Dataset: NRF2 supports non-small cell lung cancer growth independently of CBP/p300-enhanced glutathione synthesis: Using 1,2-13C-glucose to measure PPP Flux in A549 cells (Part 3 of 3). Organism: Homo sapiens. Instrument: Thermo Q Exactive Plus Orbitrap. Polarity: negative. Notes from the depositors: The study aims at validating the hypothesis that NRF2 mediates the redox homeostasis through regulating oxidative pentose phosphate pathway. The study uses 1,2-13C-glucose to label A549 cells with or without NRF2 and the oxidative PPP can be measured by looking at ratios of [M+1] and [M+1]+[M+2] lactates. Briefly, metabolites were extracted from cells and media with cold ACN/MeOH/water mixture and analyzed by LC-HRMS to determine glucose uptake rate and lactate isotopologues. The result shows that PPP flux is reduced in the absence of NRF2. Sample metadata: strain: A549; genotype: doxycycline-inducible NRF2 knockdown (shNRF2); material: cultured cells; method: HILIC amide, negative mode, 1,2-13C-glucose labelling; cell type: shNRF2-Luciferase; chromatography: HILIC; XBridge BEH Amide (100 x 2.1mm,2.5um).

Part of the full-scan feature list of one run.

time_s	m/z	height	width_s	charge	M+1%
196	200.038	2.4e6	2	-	-
196	162.067	2.2e6	2	-	-
196	224.018	1.8e6	2	-	-
196	177.022	1.7e6	2	-	-
196	115.020	1.6e6	2	-	-
196	203.055	1.5e6	2	-	-
196	127.007	1.5e6	2	1	18
196	175.024	1.5e6	2	-	-
196	227.067	1.4e6	2	-	-
196	228.975	1.3e6	2	-	-
196	190.017	1.3e6	2	-	-
196	97.028	1.1e6	2	-	-
196	144.029	1.1e6	2	-	-
196	115.003	9.6e5	3	-	-
196	117.026	9.5e5	2	-	-
196	162.838	9.3e5	5	-	-
196	327.021	9.0e5	2	-	-
196	208.065	8.7e5	2	-	-
196	126.997	8.1e5	2	-	-
196	112.039	7.7e5	2	-	-
196	80.964	6.6e5	2	-	-
196	173.045	6.5e5	3	-	-
196	195.810	6.5e5	3	-	-
196	192.024	6.5e5	2	-	-
196	226.025	6.2e5	2	-	-
196	255.000	6.1e5	2	-	-
196	114.023	5.7e5	2	-	-
196	197.807	5.3e5	3	-	-
196	129.018	5.3e5	3	-	-
196	143.045	4.9e5	1	-	-
196	235.036	4.8e5	1	-	-
196	328.024	4.6e5	2	-	-
196	143.034	4.5e5	3	-	-
196	330.031	4.4e5	1	-	-
196	172.024	4.3e5	2	-	-
196	100.003	4.1e5	3	-	-
196	164.835	4.0e5	4	-	-
196	150.002	3.9e5	3	-	-
196	114.018	3.8e5	3	-	-
196	267.010	3.7e5	1	-	-
196	295.057	5.0e6	2	-	-
196	294.054	3.1e6	2	-	-
196	296.061	3.1e6	2	-	-
196	190.058	2.8e6	2	-	-
196	96.968	2.7e6	2	-	-
196	304.946	2.4e6	1	-	-
196	268.801	2.2e6	2	-	-
196	292.055	2.0e6	2	-	-
196	152.883	1.7e6	8	-	-
196	155.045	1.6e6	2	-	-
196	294.062	1.5e6	2	-	-
196	150.886	1.4e6	8	-	-
196	265.066	1.3e6	2	-	-
196	100.039	1.2e6	2	-	-
196	116.971	1.2e6	3	-	-
196	222.011	1.1e6	2	-	-
196	266.804	1.0e6	2	-	-
196	217.071	9.7e5	2	-	-
196	342.057	9.5e5	2	-	-
196	298.067	9.4e5	2	1	30
196	183.004	8.6e5	2	-	-
196	78.958	8.4e5	2	-	-
196	399.059	8.3e5	2	-	-
196	251.005	8.2e5	2	-	-
196	300.010	8.2e5	2	-	-
196	341.054	8.2e5	1	-	-
196	136.060	7.5e5	2	-	-
196	112.998	7.0e5	25	-	-
196	222.044	6.5e5	2	-	-
196	144.040	6.1e5	2	-	-
196	205.071	5.7e5	2	-	-
196	154.880	5.6e5	4	-	-
196	209.960	5.1e5	2	-	-
196	400.063	5.0e5	2	-	-
196	158.056	4.8e5	2	-	-
196	298.011	4.7e5	2	-	-
196	118.968	4.5e5	3	-	-
196	328.982	4.5e5	2	-	-
196	217.108	4.4e5	2	-	-
196	235.045	4.2e5	1	-	-
196	72.992	3.9e5	2	-	-
196	212.839	3.9e5	2	-	-
196	444.674	3.9e5	3	-	-
196	139.981	3.9e5	1	-	-
196	133.050	3.6e5	3	-	-
196	155.951	3.5e5	1	-	-
196	280.979	3.4e5	2	-	-
196	257.151	3.4e5	2	-	-
197	131.009	2.0e6	2	-	-
197	306.953	1.7e6	1	-	-
197	185.045	8.2e5	2	-	-
197	343.043	7.4e5	1	-	-
197	210.842	6.8e5	3	-	-
197	88.003	6.4e5	3	-	-
197	270.976	6.0e5	2	-	-
197	253.011	5.9e5	2	-	-
197	341.037	5.2e5	2	-	-
197	153.868	4.8e5	2	-	-
197	364.913	4.7e5	2	-	-
197	161.008	4.5e5	2	-	-
